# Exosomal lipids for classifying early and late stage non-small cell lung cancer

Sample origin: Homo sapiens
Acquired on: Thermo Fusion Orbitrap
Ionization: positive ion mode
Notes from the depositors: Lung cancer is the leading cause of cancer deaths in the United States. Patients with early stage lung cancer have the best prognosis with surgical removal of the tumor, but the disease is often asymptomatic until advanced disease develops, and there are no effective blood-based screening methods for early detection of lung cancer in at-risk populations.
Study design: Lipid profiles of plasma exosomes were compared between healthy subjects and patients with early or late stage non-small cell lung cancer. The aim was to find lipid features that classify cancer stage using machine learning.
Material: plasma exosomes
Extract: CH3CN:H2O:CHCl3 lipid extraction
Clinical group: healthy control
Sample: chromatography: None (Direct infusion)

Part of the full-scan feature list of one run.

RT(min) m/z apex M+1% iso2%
6.76 203.143 8.8e4 - -
6.76 285.170 8.4e4 - -
6.76 265.180 8.1e4 - -
6.76 257.138 8.0e4 - -
6.76 295.190 7.8e4 - -
6.76 345.231 7.8e4 - -
6.76 313.201 7.7e4 - -
6.76 311.222 7.0e4 - -
6.76 255.123 6.8e4 - -
6.76 270.978 6.4e4 - -
6.76 465.218 6.2e4 - -
6.76 223.096 5.9e4 - -
6.76 233.154 5.5e4 - -
6.76 197.117 5.3e4 - -
6.76 906.826 5.3e4 - -
6.76 297.206 5.1e4 - -
6.76 436.870 5.0e4 - -
6.76 626.484 5.0e4 - -
6.76 301.165 4.6e4 - -
6.76 207.102 4.6e4 - -
6.76 328.248 4.5e4 - -
6.76 228.232 4.2e4 - -
6.76 247.169 4.1e4 - -
6.76 279.195 4.1e4 - -
6.76 604.845 4.0e4 - -
6.76 251.200 3.8e4 - -
6.76 223.169 3.8e4 - -
6.85 202.078 3.6e6 24 2
6.85 203.086 7.1e5 24 -
6.85 207.174 2.2e5 - -
6.85 241.143 1.6e5 - -
6.85 299.185 1.5e5 - -
6.85 277.216 1.4e5 - -
6.85 217.159 1.4e5 - -
6.85 492.884 1.2e5 - -
6.85 251.164 1.2e5 - -
6.85 333.204 1.1e5 - -
6.85 269.138 1.1e5 - -
6.85 227.164 6.8e4 - -
6.85 1213.536 6.8e4 - -
6.85 205.159 6.7e4 - -
6.85 267.195 6.6e4 - -
6.85 1213.519 6.6e4 - -
6.85 193.159 6.6e4 - -
6.85 281.211 6.0e4 - -
6.85 297.170 5.8e4 - -
6.85 1213.569 5.3e4 - -
6.85 239.091 4.9e4 - -
6.85 336.927 4.8e4 - -
6.85 263.164 4.6e4 - -
6.85 211.096 4.4e4 - -
6.94 204.093 6.0e4 - -
7.22 190.073 6.2e2 - -
7.22 345.225 4.0e2 - -
7.32 204.093 8.1e3 - -
7.32 776.733 5.2e2 - -
7.32 219.080 5.1e2 - -
7.32 201.077 2.9e2 - -
7.42 202.078 6.1e5 0 -
7.71 195.102 3.0e6 - -
7.89 903.821 6.8e5 - -
7.89 668.870 5.6e4 - -
7.89 173.450 5.3e4 - -
7.89 670.444 5.1e4 - -
7.89 271.263 4.8e4 - -
7.89 663.855 4.1e4 - -
7.89 386.326 3.0e4 - -
7.89 227.955 2.9e4 - -
7.89 561.875 2.2e4 - -
7.98 932.864 9.0e4 - -
7.98 329.243 4.1e4 - -
7.98 736.857 3.7e4 - -
7.98 697.849 3.6e4 - -
7.98 357.067 3.2e4 - -
7.98 552.214 3.1e4 - -
7.98 933.788 2.5e4 - -
7.98 597.092 2.5e4 - -
8.07 546.831 4.4e4 - -
8.07 604.845 4.1e4 - -
8.07 923.789 3.7e4 - -
8.07 356.909 3.4e4 - -
8.07 896.719 3.0e4 - -
8.07 205.159 2.6e4 - -
8.16 686.418 3.9e4 - -
8.16 762.592 3.3e4 - -
8.16 489.314 3.2e4 - -
8.16 641.838 2.9e4 - -
8.16 731.843 2.8e4 - -
8.16 787.841 2.6e4 - -
8.16 194.147 2.6e4 - -
8.25 786.601 4.8e5 - -
8.25 1196.825 3.0e4 - -
8.34 629.862 6.6e4 - -
8.34 595.868 5.2e4 - -
8.34 542.927 4.9e4 - -
8.34 744.852 4.7e4 - -
8.34 598.848 4.6e4 - -
8.34 682.806 4.4e4 - -
8.34 764.834 4.4e4 - -
8.34 204.093 4.0e4 - -
